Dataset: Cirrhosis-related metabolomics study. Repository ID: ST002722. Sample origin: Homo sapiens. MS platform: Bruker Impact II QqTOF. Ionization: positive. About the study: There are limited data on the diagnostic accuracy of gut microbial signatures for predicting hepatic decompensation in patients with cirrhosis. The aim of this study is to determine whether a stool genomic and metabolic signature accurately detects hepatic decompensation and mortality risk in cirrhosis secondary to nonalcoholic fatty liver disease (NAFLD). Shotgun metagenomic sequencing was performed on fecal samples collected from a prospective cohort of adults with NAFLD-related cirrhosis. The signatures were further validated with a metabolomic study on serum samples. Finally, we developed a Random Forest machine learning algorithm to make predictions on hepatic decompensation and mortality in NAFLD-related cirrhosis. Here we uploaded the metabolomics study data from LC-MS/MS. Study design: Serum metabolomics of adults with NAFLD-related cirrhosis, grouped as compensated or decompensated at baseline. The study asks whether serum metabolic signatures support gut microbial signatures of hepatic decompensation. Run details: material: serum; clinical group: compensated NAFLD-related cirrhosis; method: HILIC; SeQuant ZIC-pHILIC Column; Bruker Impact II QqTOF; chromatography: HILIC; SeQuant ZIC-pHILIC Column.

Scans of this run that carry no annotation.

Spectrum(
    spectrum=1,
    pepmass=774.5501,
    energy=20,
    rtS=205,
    ms2=[(87.0448, 191), (87.0818, 182), (89.0600, 999), (101.0964, 249), (103.0758, 479), (133.0848, 533), (147.0995, 434), (177.1104, 272), (191.1264, 192), (774.5469, 196)]
)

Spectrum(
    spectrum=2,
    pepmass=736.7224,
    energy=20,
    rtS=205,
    ms2=[(89.0597, 999), (101.0601, 172), (103.0752, 520), (131.1047, 159), (133.0847, 581), (145.1198, 187), (147.1001, 351), (177.1102, 307), (191.1260, 277)]
)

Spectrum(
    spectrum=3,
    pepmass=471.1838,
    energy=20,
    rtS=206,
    ms2=[(299.1373, 236), (325.1190, 360), (326.1260, 111), (371.1575, 185), (411.1585, 164), (429.1616, 220), (471.1776, 999)]
)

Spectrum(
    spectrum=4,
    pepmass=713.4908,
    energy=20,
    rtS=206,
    ms2=[(87.0437, 292), (87.0800, 211), (89.0600, 999), (101.0597, 209), (103.0759, 724), (133.0844, 751), (147.0993, 517), (159.1360, 266), (177.1104, 353), (191.1259, 284)]
)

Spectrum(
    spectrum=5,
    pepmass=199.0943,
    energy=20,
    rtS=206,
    ms2=[(100.0759, 999)]
)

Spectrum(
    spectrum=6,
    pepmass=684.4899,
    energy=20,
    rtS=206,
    ms2=[(87.0453, 241), (87.0804, 237), (89.0599, 999), (103.0765, 592), (133.0843, 574), (147.1007, 559), (191.1255, 384)]
)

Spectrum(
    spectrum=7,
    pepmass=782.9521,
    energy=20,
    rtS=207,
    ms2=[(87.0799, 311), (89.0597, 999), (101.0611, 310), (103.0759, 409), (115.1108, 186), (133.0849, 831), (147.1001, 503), (177.1096, 261), (191.1279, 224), (235.1522, 193)]
)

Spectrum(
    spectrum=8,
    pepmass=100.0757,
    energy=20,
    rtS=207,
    ms2=[(100.0761, 999)]
)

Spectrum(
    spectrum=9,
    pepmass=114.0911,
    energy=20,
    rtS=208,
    ms2=[(114.0913, 999)]
)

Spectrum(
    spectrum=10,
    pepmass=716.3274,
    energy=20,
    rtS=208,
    ms2=[(73.0649, 222), (87.0437, 205), (87.0803, 268), (89.0597, 999), (101.0604, 173), (103.0759, 595), (133.0846, 609), (147.1001, 315), (177.1109, 310), (191.1244, 270)]
)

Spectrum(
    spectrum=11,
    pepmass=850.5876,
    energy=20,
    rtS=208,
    ms2=[(87.0445, 222), (89.0598, 534), (103.0758, 397), (131.1053, 263), (133.0848, 340), (147.0988, 281), (185.1277, 280), (575.5045, 999), (576.5065, 411), (577.5187, 602)]
)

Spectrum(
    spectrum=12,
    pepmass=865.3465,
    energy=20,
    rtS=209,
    ms2=[(89.0596, 999), (103.0755, 506), (133.0846, 540), (147.1007, 427), (205.1432, 360), (603.5396, 619), (604.5362, 355)]
)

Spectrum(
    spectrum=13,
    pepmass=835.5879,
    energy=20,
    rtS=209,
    ms2=[(89.0603, 999), (103.0747, 449), (133.0839, 659), (177.1097, 278), (191.1250, 247), (299.1377, 349), (333.1454, 255), (575.5070, 251), (577.5205, 306), (585.2693, 293)]
)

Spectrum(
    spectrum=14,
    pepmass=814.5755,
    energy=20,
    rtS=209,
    ms2=[(87.0809, 357), (89.0601, 999), (101.0596, 254), (103.0752, 455), (133.0841, 615), (147.0998, 465), (177.1093, 350), (191.1259, 372), (333.1451, 210)]
)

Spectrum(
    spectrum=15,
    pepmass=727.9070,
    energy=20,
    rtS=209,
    ms2=[(87.0802, 263), (89.0599, 999), (103.0758, 488), (115.1120, 190), (133.0843, 893), (147.0996, 395), (159.1357, 167), (177.1104, 201), (191.1265, 231)]
)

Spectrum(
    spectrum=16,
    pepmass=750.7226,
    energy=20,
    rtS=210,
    ms2=[(87.0809, 266), (89.0597, 999), (101.0596, 224), (103.0757, 525), (115.1114, 190), (133.0845, 658), (145.1211, 251), (147.1003, 411), (177.1097, 223), (191.1266, 360)]
)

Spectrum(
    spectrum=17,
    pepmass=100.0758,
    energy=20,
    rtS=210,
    ms2=[(82.0656, 61), (100.0761, 999)]
)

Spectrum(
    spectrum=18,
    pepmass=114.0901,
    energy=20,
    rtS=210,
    ms2=[(70.0650, 905), (114.0906, 999)]
)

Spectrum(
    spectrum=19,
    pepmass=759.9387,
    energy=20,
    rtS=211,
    ms2=[(87.0443, 294), (87.0807, 226), (89.0600, 999), (103.0765, 461), (115.1108, 215), (133.0848, 678), (145.1207, 247), (147.0995, 220), (177.1102, 244), (191.1263, 215)]
)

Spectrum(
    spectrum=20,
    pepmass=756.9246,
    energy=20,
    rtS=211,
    ms2=[(87.0441, 172), (89.0597, 999), (101.0967, 139), (103.0754, 420), (115.1111, 138), (133.0843, 668), (147.1004, 410), (159.1356, 157), (177.1094, 363), (191.1266, 382)]
)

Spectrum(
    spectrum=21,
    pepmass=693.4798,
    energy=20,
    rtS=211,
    ms2=[(87.0443, 193), (87.0814, 188), (89.0598, 999), (101.0587, 195), (103.0755, 631), (133.0844, 546), (147.1002, 300), (191.1256, 370), (205.1404, 222)]
)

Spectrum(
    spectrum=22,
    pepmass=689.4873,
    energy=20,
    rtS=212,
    ms2=[(87.0432, 197), (89.0599, 999), (103.0758, 541), (117.0917, 166), (133.0845, 607), (145.1200, 251), (147.0999, 352), (191.1250, 372)]
)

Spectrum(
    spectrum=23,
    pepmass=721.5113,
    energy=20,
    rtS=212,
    ms2=[(87.0433, 169), (87.0807, 201), (89.0599, 999), (101.0594, 229), (103.0764, 561), (133.0851, 538), (147.1001, 282), (177.1100, 224), (191.1255, 253), (719.5040, 160)]
)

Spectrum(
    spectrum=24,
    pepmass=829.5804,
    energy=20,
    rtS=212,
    ms2=[(87.0438, 303), (89.0602, 991), (103.0756, 660), (133.0851, 999), (147.0994, 549), (191.1261, 281)]
)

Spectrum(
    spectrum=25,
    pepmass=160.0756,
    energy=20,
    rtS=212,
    ms2=[(100.0760, 999), (101.0787, 90)]
)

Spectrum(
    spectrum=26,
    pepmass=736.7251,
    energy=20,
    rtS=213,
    ms2=[(87.0438, 219), (87.0803, 327), (89.0600, 999), (101.0607, 306), (101.0971, 247), (103.0755, 559), (133.0844, 945), (147.0993, 399), (177.1094, 303), (191.1267, 341)]
)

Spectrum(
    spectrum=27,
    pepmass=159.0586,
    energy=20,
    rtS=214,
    ms2=[(100.0762, 999)]
)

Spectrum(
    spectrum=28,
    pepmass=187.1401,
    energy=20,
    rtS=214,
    ms2=[(98.0604, 415), (99.0640, 45), (100.0762, 127), (109.0645, 56), (125.1063, 128), (126.0902, 999), (127.0939, 141), (137.0581, 73), (143.1158, 110), (185.1258, 70)]
)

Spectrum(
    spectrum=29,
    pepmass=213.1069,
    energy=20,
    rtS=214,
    ms2=[(89.0592, 999), (177.0892, 859)]
)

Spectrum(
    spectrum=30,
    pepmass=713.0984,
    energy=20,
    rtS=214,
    ms2=[(87.0439, 176), (89.0595, 999), (101.0599, 191), (103.0754, 507), (133.0850, 735), (145.1196, 165), (147.0994, 360), (177.1095, 367), (191.1270, 250), (205.1424, 193)]
)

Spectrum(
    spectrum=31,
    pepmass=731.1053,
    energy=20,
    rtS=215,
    ms2=[(87.0438, 344), (87.0811, 231), (89.0598, 999), (101.0961, 277), (103.0760, 504), (129.0898, 328), (133.0845, 693), (147.0997, 459), (177.1084, 244), (191.1253, 345)]
)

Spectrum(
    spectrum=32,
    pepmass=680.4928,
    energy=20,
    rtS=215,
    ms2=[(89.0599, 999), (101.0607, 199), (103.0751, 402), (133.0854, 410), (147.0992, 321), (159.1357, 177), (177.1135, 248), (191.1264, 279), (663.4578, 897), (664.4587, 507)]
)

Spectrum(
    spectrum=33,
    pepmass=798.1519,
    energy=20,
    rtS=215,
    ms2=[(87.0808, 480), (89.0597, 999), (103.0761, 607), (117.0914, 407), (131.1050, 305), (133.0840, 965), (147.0989, 545), (159.1351, 458), (177.1101, 387), (191.1263, 423)]
)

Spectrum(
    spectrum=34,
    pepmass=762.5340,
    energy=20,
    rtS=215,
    ms2=[(89.0600, 999), (101.0590, 237), (101.0958, 274), (103.0757, 514), (133.0850, 593), (147.0995, 432), (159.1362, 259), (177.1099, 219), (191.1238, 227), (762.5323, 184)]
)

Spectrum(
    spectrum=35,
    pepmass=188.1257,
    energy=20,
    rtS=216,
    ms2=[(81.0708, 620), (86.0971, 320), (97.1012, 299), (109.0647, 698), (126.0896, 284), (127.0737, 285), (127.0931, 649), (130.0635, 360), (137.0582, 999), (155.0683, 803)]
)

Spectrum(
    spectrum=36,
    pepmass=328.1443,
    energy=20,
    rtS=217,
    ms2=[(71.0855, 664), (91.0548, 672), (100.0761, 999), (186.0901, 755)]
)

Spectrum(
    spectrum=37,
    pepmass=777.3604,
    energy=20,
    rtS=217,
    ms2=[(89.0601, 999), (101.0591, 224), (101.0969, 243), (103.0753, 395), (115.1114, 164), (133.0845, 787), (147.0998, 477), (177.1102, 180), (191.1261, 218), (205.1412, 176)]
)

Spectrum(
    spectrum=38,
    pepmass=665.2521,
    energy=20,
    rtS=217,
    ms2=[(89.0602, 984), (103.0761, 674), (133.0841, 878), (147.0990, 492), (177.1105, 348), (315.1363, 487), (443.1475, 325), (665.2455, 999)]
)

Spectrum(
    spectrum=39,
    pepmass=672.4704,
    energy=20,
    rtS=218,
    ms2=[(87.0439, 235), (89.0602, 999), (103.0752, 640), (133.0836, 689), (147.0990, 455), (177.1115, 283), (191.1240, 219)]
)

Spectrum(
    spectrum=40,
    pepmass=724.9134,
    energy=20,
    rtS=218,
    ms2=[(87.0453, 202), (89.0598, 999), (101.0604, 192), (101.0970, 202), (103.0758, 787), (133.0852, 765), (147.1001, 381), (177.1099, 267), (191.1261, 258)]
)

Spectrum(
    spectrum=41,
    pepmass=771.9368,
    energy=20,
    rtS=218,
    ms2=[(87.0450, 218), (87.0812, 278), (89.0600, 999), (103.0764, 618), (131.1045, 225), (133.0844, 936), (147.1000, 545), (177.1089, 310), (191.1249, 365), (205.1423, 242)]
)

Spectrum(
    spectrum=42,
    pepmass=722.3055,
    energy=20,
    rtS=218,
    ms2=[(87.0442, 138), (89.0595, 999), (101.0586, 167), (101.0958, 163), (103.0758, 366), (133.0851, 593), (147.0992, 359), (177.1097, 201), (191.1259, 262), (205.1422, 132)]
)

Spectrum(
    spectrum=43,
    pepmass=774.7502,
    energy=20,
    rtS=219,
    ms2=[(87.0442, 197), (87.0805, 222), (89.0599, 999), (101.0606, 176), (103.0755, 565), (133.0844, 557), (147.1000, 321), (159.1361, 147), (177.1104, 198), (191.1255, 264)]
)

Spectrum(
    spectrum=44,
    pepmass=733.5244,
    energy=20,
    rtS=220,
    ms2=[(87.0798, 203), (89.0599, 999), (101.0599, 212), (101.0962, 179), (103.0763, 532), (133.0841, 718), (147.0995, 402), (177.1101, 229), (191.1250, 307), (205.1421, 193)]
)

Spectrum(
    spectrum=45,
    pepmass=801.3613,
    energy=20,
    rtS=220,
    ms2=[(87.0810, 212), (89.0597, 999), (101.0599, 243), (101.0967, 213), (103.0762, 348), (133.0836, 568), (147.0995, 377), (159.1364, 203), (177.1094, 211), (191.1257, 289)]
)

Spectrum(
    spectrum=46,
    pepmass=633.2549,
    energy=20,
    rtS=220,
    ms2=[(89.0600, 489), (299.1384, 368), (345.1494, 222), (631.2421, 243), (633.2545, 999)]
)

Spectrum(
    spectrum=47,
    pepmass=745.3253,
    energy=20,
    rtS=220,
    ms2=[(89.0599, 999), (103.0754, 428), (115.1112, 140), (117.0910, 146), (133.0846, 601), (145.1209, 200), (147.0995, 473), (159.1359, 155), (177.1089, 254), (191.1263, 254)]
)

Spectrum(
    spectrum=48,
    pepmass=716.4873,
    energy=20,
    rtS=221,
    ms2=[(85.0646, 181), (87.0439, 150), (89.0599, 999), (101.0597, 269), (101.0961, 195), (103.0754, 541), (133.0842, 666), (147.0990, 557), (177.1093, 346), (191.1274, 234)]
)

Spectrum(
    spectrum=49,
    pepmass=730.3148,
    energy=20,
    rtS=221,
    ms2=[(87.0813, 204), (89.0600, 999), (101.0596, 184), (101.0964, 172), (103.0755, 420), (133.0847, 683), (145.1208, 178), (147.1004, 397), (177.1098, 275), (191.1262, 360)]
)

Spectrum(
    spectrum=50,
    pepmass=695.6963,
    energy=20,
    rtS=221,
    ms2=[(87.0438, 254), (87.0807, 185), (89.0597, 999), (101.0968, 167), (103.0755, 436), (117.0897, 168), (133.0847, 781), (145.1198, 228), (147.0999, 290), (191.1249, 307)]
)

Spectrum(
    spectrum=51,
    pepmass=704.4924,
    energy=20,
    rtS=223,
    ms2=[(87.0808, 230), (89.0599, 999), (101.0608, 224), (101.0963, 230), (103.0755, 607), (133.0846, 719), (147.1004, 435), (191.1265, 225), (205.1414, 302)]
)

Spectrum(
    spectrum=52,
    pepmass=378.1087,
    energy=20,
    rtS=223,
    ms2=[(114.0651, 127), (138.0896, 181), (149.0694, 356), (184.0945, 95), (195.0212, 112), (230.0484, 114), (314.1516, 167), (378.1137, 999)]
)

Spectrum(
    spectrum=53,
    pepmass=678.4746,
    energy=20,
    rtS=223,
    ms2=[(89.0602, 999), (101.0604, 205), (101.0967, 199), (103.0750, 348), (133.0855, 539), (145.1202, 195), (147.0998, 382), (607.3904, 260), (663.4559, 996), (664.4604, 415)]
)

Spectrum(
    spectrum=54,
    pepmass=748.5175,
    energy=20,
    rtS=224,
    ms2=[(85.0653, 288), (89.0599, 999), (101.0598, 258), (103.0764, 576), (133.0845, 911), (145.1189, 223), (147.0997, 550), (177.1101, 259), (191.1270, 352), (748.5222, 260)]
)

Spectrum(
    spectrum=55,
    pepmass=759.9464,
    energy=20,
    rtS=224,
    ms2=[(87.0432, 207), (87.0810, 201), (89.0599, 999), (101.0595, 181), (103.0760, 494), (133.0840, 818), (147.0992, 387), (177.1114, 282), (191.1257, 288), (205.1413, 218)]
)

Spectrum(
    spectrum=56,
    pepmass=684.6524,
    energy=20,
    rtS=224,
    ms2=[(73.0288, 163), (87.0440, 183), (87.0804, 203), (89.0598, 999), (103.0762, 404), (133.0840, 564), (147.0995, 262), (177.1104, 226)]
)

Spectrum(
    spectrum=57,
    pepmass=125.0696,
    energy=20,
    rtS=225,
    ms2=[(83.0608, 999)]
)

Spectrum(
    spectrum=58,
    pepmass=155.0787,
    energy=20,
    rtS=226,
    ms2=[(67.0286, 162), (70.0645, 160), (82.0658, 398), (100.0761, 371), (109.0760, 999), (128.0699, 803)]
)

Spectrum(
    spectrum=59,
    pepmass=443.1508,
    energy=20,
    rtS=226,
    ms2=[(89.0599, 610), (103.0395, 858), (133.0846, 653), (177.1086, 192), (429.2353, 999), (443.1461, 489)]
)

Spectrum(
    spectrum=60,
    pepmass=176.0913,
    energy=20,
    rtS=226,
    ms2=[(114.0914, 999)]
)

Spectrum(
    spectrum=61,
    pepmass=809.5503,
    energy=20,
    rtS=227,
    ms2=[(87.0448, 195), (89.0598, 999), (101.0599, 190), (103.0756, 543), (133.0850, 621), (145.1199, 231), (147.1004, 435), (161.1143, 201), (177.1112, 217), (191.1254, 274)]
)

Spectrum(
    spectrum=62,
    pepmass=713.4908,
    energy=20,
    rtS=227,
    ms2=[(87.0441, 158), (87.0808, 110), (89.0599, 999), (101.0955, 165), (103.0762, 445), (129.0912, 128), (133.0849, 437), (147.0990, 391), (177.1123, 192), (191.1250, 205)]
)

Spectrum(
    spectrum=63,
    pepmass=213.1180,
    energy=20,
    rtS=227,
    ms2=[(89.0596, 805), (177.0901, 999)]
)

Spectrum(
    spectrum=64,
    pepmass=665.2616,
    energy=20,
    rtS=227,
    ms2=[(89.0600, 999), (103.0758, 516), (133.0840, 779), (147.1000, 489), (177.1104, 355), (191.1260, 262), (315.1343, 635), (443.1428, 408), (461.1520, 386), (647.2372, 354)]
)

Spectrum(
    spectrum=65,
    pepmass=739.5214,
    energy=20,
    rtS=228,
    ms2=[(87.0814, 259), (89.0598, 999), (103.0753, 512), (115.1110, 222), (117.0916, 236), (133.0844, 619), (147.0997, 396), (191.1267, 219), (736.7141, 317), (739.5133, 330)]
)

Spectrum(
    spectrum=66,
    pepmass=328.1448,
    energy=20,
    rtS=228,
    ms2=[(71.0859, 953), (99.0077, 999), (113.1314, 405), (180.9786, 894), (198.9879, 783)]
)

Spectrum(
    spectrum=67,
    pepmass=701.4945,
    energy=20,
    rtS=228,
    ms2=[(87.0805, 193), (89.0597, 999), (101.0969, 142), (103.0761, 293), (117.0902, 176), (131.1044, 126), (133.0844, 519), (147.0991, 393), (177.1108, 266), (191.1276, 163)]
)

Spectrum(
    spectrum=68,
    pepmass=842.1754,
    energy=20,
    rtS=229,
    ms2=[(73.0647, 494), (89.0597, 999), (101.0594, 454), (103.0757, 807), (131.1049, 368), (133.0846, 890), (147.0997, 812), (191.1263, 374)]
)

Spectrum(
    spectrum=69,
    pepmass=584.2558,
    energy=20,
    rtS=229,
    ms2=[(286.1319, 146), (295.1098, 42), (299.1403, 999), (300.1425, 195), (581.2448, 45), (582.2523, 125), (584.2629, 507)]
)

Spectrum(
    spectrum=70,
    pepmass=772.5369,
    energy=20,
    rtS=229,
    ms2=[(87.0446, 216), (87.0804, 248), (89.0594, 999), (101.0596, 225), (103.0759, 546), (133.0842, 544), (145.1207, 208), (147.1004, 425), (177.1094, 250), (191.1266, 271)]
)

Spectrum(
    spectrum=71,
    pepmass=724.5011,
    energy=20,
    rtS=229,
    ms2=[(87.0437, 197), (89.0597, 999), (101.0952, 233), (103.0759, 726), (117.0899, 213), (133.0847, 858), (147.0995, 433), (159.1350, 186), (177.1102, 407), (191.1263, 250)]
)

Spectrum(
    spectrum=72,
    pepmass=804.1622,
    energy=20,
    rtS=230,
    ms2=[(85.0647, 313), (87.0439, 295), (89.0597, 999), (103.0765, 604), (131.1053, 299), (133.0844, 756), (145.1209, 207), (147.1004, 401), (177.1109, 427), (191.1279, 379)]
)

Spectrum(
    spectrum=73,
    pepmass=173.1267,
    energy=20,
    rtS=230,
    ms2=[(114.0903, 999)]
)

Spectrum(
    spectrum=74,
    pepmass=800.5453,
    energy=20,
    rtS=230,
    ms2=[(87.0810, 291), (89.0599, 999), (103.0754, 601), (133.0840, 719), (145.1196, 196), (147.0995, 406), (177.1118, 238), (191.1266, 245), (299.1389, 233), (585.2663, 199)]
)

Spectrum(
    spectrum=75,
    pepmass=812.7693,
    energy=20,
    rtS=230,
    ms2=[(87.0809, 225), (89.0596, 999), (101.0598, 230), (103.0756, 575), (131.1059, 234), (133.0836, 678), (147.0988, 277), (159.1361, 263), (191.1253, 246), (205.1420, 251)]
)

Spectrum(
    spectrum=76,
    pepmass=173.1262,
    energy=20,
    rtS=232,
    ms2=[(72.0811, 768), (100.0766, 658), (114.0914, 999)]
)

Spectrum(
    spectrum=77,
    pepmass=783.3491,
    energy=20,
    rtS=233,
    ms2=[(87.0809, 243), (89.0598, 999), (103.0759, 342), (133.0845, 599), (145.1187, 181), (147.0990, 547), (159.1360, 208), (177.1116, 334), (184.0716, 184), (191.1257, 290)]
)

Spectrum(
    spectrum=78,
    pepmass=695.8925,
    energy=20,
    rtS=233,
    ms2=[(87.0803, 222), (89.0600, 999), (101.0596, 270), (101.0957, 224), (103.0759, 727), (133.0840, 608), (145.1212, 197), (147.1001, 395), (177.1085, 281), (191.1257, 208)]
)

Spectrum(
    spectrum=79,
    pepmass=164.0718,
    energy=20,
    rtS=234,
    ms2=[(100.0759, 999), (108.0471, 98)]
)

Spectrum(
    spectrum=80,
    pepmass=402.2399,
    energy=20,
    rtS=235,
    ms2=[(87.0442, 215), (89.0601, 515), (103.0395, 775), (131.0682, 83), (133.0842, 269), (147.0628, 108), (177.1098, 91), (385.2083, 999), (386.2109, 170), (402.2354, 256)]
)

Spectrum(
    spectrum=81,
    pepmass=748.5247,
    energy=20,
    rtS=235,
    ms2=[(89.0601, 999), (101.0969, 173), (103.0750, 539), (117.0907, 174), (133.0836, 534), (145.1191, 208), (147.1002, 400), (177.1099, 280), (191.1261, 232), (748.5247, 195)]
)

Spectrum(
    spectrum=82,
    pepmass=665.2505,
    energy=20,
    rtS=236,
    ms2=[(89.0595, 841), (103.0760, 410), (133.0846, 668), (147.1003, 409), (315.1347, 510), (333.1098, 291), (443.1459, 388), (461.1585, 289), (647.2363, 294), (665.2490, 999)]
)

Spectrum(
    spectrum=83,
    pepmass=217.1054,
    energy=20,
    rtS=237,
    ms2=[(93.0703, 999)]
)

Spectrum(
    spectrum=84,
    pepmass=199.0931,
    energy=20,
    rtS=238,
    ms2=[(93.0697, 999), (135.0794, 670)]
)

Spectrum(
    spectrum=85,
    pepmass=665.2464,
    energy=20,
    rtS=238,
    ms2=[(89.0599, 654), (103.0763, 237), (133.0845, 492), (177.1089, 218), (315.1350, 652), (333.1060, 229), (443.1472, 369), (461.1580, 298), (647.2326, 310), (665.2450, 999)]
)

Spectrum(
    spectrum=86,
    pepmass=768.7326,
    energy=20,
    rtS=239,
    ms2=[(87.0442, 261), (87.0802, 305), (89.0599, 999), (101.0957, 215), (103.0755, 606), (133.0845, 638), (147.0991, 397), (159.1351, 165), (177.1095, 293), (191.1253, 330)]
)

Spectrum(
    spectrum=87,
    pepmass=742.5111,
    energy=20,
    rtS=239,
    ms2=[(87.0439, 274), (87.0804, 187), (89.0602, 999), (101.0962, 252), (103.0760, 510), (133.0844, 792), (147.1004, 375), (177.1102, 337), (191.1265, 245), (416.3116, 184)]
)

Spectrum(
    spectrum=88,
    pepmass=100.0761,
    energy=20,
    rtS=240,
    ms2=[(100.0746, 999)]
)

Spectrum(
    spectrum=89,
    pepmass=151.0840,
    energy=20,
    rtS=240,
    ms2=[(134.0577, 999)]
)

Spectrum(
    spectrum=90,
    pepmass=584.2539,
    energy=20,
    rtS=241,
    ms2=[(286.1313, 256), (287.1361, 45), (299.1392, 999), (300.1434, 169), (582.2477, 155)]
)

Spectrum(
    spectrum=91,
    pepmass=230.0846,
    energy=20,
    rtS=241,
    ms2=[(81.0707, 233), (95.0851, 320), (107.0857, 207), (134.0583, 352), (152.0683, 999), (177.0883, 377)]
)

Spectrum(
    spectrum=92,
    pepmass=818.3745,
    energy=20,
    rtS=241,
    ms2=[(89.0598, 999), (103.0751, 581), (115.1108, 174), (131.1060, 184), (133.0843, 866), (145.1216, 212), (147.0996, 352), (159.1371, 224), (161.1158, 178), (177.1088, 447)]
)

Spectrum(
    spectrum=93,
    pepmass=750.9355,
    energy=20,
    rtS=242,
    ms2=[(87.0802, 247), (89.0597, 999), (101.0594, 211), (101.0968, 280), (103.0759, 664), (115.1113, 211), (133.0846, 865), (147.0996, 481), (159.1349, 198), (191.1253, 296)]
)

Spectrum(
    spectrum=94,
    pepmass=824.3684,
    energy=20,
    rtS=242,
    ms2=[(87.0808, 225), (89.0600, 999), (103.0755, 532), (117.0899, 240), (131.1067, 215), (133.0849, 521), (147.1007, 386), (159.1352, 225), (191.1256, 303), (205.1423, 201)]
)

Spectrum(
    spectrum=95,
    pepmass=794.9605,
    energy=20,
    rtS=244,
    ms2=[(87.0807, 344), (89.0597, 999), (101.0959, 299), (103.0762, 500), (133.0848, 999), (147.1002, 469), (159.1363, 294), (177.1100, 340), (299.1412, 302), (585.2703, 400)]
)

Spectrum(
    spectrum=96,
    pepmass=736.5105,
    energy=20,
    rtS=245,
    ms2=[(87.0446, 177), (87.0805, 175), (89.0598, 999), (103.0760, 485), (133.0848, 570), (147.0993, 321), (161.1164, 160), (191.1274, 241), (235.1535, 149), (736.5161, 150)]
)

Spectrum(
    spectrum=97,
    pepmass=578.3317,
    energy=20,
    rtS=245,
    ms2=[(89.0602, 579), (103.0388, 999), (133.0837, 545), (283.1082, 424), (295.1086, 595), (561.3150, 366)]
)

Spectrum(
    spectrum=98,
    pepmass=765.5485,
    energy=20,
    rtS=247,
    ms2=[(87.0439, 206), (87.0811, 180), (89.0599, 999), (101.0598, 251), (103.0760, 576), (133.0848, 725), (145.1206, 238), (147.0996, 602), (177.1100, 442), (191.1246, 338)]
)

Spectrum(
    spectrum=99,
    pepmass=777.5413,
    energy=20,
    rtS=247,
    ms2=[(89.0599, 999), (103.0761, 617), (129.0894, 211), (133.0845, 745), (145.1199, 213), (147.1007, 402), (177.1104, 289), (191.1262, 297), (205.1419, 209), (450.3242, 363)]
)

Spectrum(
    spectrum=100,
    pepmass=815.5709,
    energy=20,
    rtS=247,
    ms2=[(87.0434, 199), (87.0817, 224), (89.0602, 999), (103.0763, 412), (117.0901, 203), (133.0842, 478), (147.0993, 485), (159.1364, 197), (177.1104, 282), (191.1252, 212)]
)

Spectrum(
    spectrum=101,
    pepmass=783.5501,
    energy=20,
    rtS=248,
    ms2=[(87.0444, 243), (87.0804, 185), (89.0597, 999), (101.0593, 226), (101.0965, 213), (103.0757, 476), (133.0849, 634), (147.1004, 388), (177.1097, 239), (184.0719, 450)]
)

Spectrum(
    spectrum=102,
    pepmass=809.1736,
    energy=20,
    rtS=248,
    ms2=[(89.0600, 999), (101.0597, 254), (103.0752, 571), (133.0844, 913), (147.1006, 401), (159.1349, 290), (177.1104, 215), (191.1269, 306), (205.1421, 246), (806.5643, 246)]
)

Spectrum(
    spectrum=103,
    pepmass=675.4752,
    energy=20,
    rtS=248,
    ms2=[(89.0601, 999), (103.0754, 628), (133.0844, 866), (147.1001, 332), (177.1113, 568), (191.1260, 320), (205.1425, 299)]
)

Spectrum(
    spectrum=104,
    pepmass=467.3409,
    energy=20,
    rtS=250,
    ms2=[(76.0390, 74), (158.0799, 45), (339.2694, 108), (414.3018, 999), (415.3065, 230), (416.3072, 54), (432.3127, 506), (433.3158, 155), (450.3219, 287), (451.3259, 63)]
)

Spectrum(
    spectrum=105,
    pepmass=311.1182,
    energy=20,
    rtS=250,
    ms2=[(87.0442, 356), (89.0601, 680), (91.0540, 246), (103.0393, 999), (131.0688, 186), (133.0851, 343), (147.0637, 190), (251.1483, 213), (297.1557, 788)]
)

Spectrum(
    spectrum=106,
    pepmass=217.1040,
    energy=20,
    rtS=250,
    ms2=[(135.0802, 999)]
)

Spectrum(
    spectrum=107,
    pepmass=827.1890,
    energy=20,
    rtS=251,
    ms2=[(87.0810, 277), (89.0599, 999), (101.0955, 249), (103.0766, 529), (117.0903, 228), (129.0893, 233), (133.0847, 625), (147.0999, 434), (177.1092, 364), (191.1263, 480)]
)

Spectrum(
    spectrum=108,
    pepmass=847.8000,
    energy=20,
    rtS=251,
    ms2=[(87.0810, 228), (89.0601, 999), (101.0599, 209), (101.0964, 259), (103.0763, 659), (133.0843, 690), (147.1006, 442), (177.1106, 354), (191.1265, 275), (205.1411, 209)]
)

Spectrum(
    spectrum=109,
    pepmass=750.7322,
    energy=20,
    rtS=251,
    ms2=[(89.0600, 999), (101.0595, 260), (101.0970, 201), (103.0760, 433), (133.0847, 731), (147.0992, 340), (177.1101, 241), (191.1263, 396), (205.1420, 232), (301.1199, 319)]
)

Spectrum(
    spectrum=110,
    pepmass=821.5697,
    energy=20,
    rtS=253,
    ms2=[(89.0601, 999), (101.0594, 235), (103.0755, 496), (115.1108, 213), (133.0849, 718), (147.0989, 404), (159.1349, 245), (177.1120, 248), (191.1264, 435), (821.5704, 221)]
)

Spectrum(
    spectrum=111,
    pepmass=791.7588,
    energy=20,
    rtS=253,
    ms2=[(87.0810, 184), (89.0597, 999), (103.0751, 487), (115.1118, 211), (129.0910, 160), (133.0843, 647), (145.1210, 178), (147.1006, 539), (177.1091, 200), (191.1261, 290)]
)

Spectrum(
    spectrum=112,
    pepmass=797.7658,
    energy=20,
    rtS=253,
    ms2=[(73.0648, 328), (89.0598, 999), (103.0760, 507), (117.0908, 306), (133.0851, 607), (147.1002, 473), (177.1109, 345), (191.1261, 321), (299.1408, 415), (585.2733, 360)]
)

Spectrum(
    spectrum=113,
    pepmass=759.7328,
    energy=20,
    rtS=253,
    ms2=[(89.0599, 999), (101.0601, 225), (103.0754, 541), (131.1038, 182), (133.0845, 584), (147.0994, 339), (177.1108, 203), (184.0707, 636), (191.1260, 260), (450.3236, 221)]
)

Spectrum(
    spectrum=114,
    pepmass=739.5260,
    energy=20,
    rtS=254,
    ms2=[(87.0800, 289), (89.0599, 999), (101.0969, 271), (103.0759, 589), (117.0908, 229), (133.0851, 767), (147.1010, 475), (177.1107, 342), (191.1265, 372), (739.5185, 211)]
)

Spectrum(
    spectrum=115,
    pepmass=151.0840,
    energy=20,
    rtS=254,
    ms2=[(109.0766, 999)]
)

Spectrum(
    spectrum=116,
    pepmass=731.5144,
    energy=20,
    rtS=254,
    ms2=[(89.0599, 917), (101.0600, 191), (101.0967, 235), (103.0760, 522), (117.0916, 225), (133.0845, 999), (147.1003, 408), (159.1372, 184), (177.1094, 212), (191.1251, 275)]
)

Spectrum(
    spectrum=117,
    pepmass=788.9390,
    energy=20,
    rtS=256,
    ms2=[(89.0599, 999), (101.0971, 177), (103.0755, 411), (131.1053, 160), (133.0845, 647), (145.1207, 209), (147.0998, 313), (159.1363, 159), (205.1433, 181), (786.6029, 182)]
)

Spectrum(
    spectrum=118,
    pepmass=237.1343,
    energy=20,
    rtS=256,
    ms2=[(103.0395, 999)]
)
